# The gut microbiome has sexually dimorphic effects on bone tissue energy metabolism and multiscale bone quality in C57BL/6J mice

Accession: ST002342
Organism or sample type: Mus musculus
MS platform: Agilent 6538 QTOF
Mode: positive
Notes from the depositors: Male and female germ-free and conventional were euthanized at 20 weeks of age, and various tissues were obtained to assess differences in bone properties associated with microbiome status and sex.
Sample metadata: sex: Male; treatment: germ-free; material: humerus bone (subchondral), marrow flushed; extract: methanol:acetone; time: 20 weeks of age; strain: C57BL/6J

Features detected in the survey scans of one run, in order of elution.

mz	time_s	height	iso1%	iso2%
319.145	1443	2.3e3	-	-
141.134	1444	2.6e3	-	-
567.882	1444	1.9e3	-	-
227.037	1444	1.8e3	-	-
139.104	1446	4.2e3	-	-
870.778	1446	2.0e3	-	-
269.991	1447	2.6e3	-	-
420.875	1448	5.7e3	-	-
169.168	1451	2.3e3	-	-
404.905	1452	3.3e3	-	-
106.955	1452	2.7e3	-	-
311.002	1454	2.0e3	-	-
139.100	1455	2.8e3	-	-
162.992	1458	5.7e3	-	-
744.848	1458	3.1e3	-	-
231.058	1458	2.6e3	-	-
336.925	1459	3.9e3	-	-
116.102	1459	2.4e3	-	-
102.331	1459	1.3e3	-	-
389.243	1461	2.4e3	-	-
204.058	1462	1.8e3	-	-
102.257	1463	1.9e3	-	-
331.204	1463	1.8e3	-	-
160.031	1466	2.4e3	-	-
226.210	1466	1.8e3	-	-
540.878	1467	3.6e3	-	-
102.215	1467	2.0e3	-	-
240.230	1467	1.8e3	-	-
126.969	1469	2.7e3	-	-
447.894	1469	2.3e3	-	-
812.840	1470	1.8e3	-	-
311.002	1472	1.7e3	-	-
291.116	1473	2.2e3	-	-
213.007	1473	1.9e3	-	-
289.155	1473	1.6e3	-	-
305.154	1474	4.9e3	-	-
284.907	1474	1.8e3	-	-
102.285	1478	1.4e3	-	-
133.956	1480	2.0e3	-	-
102.264	1480	1.6e3	-	-
147.087	1481	2.2e3	-	-
226.210	1481	1.9e3	-	-
102.229	1481	1.7e3	-	-
608.875	1485	3.9e3	-	-
204.058	1487	2.0e3	-	-
431.060	1488	2.0e3	-	-
567.882	1489	1.6e3	-	-
288.150	1491	1.8e3	-	-
102.278	1492	1.8e3	-	-
102.292	1492	1.7e3	-	-
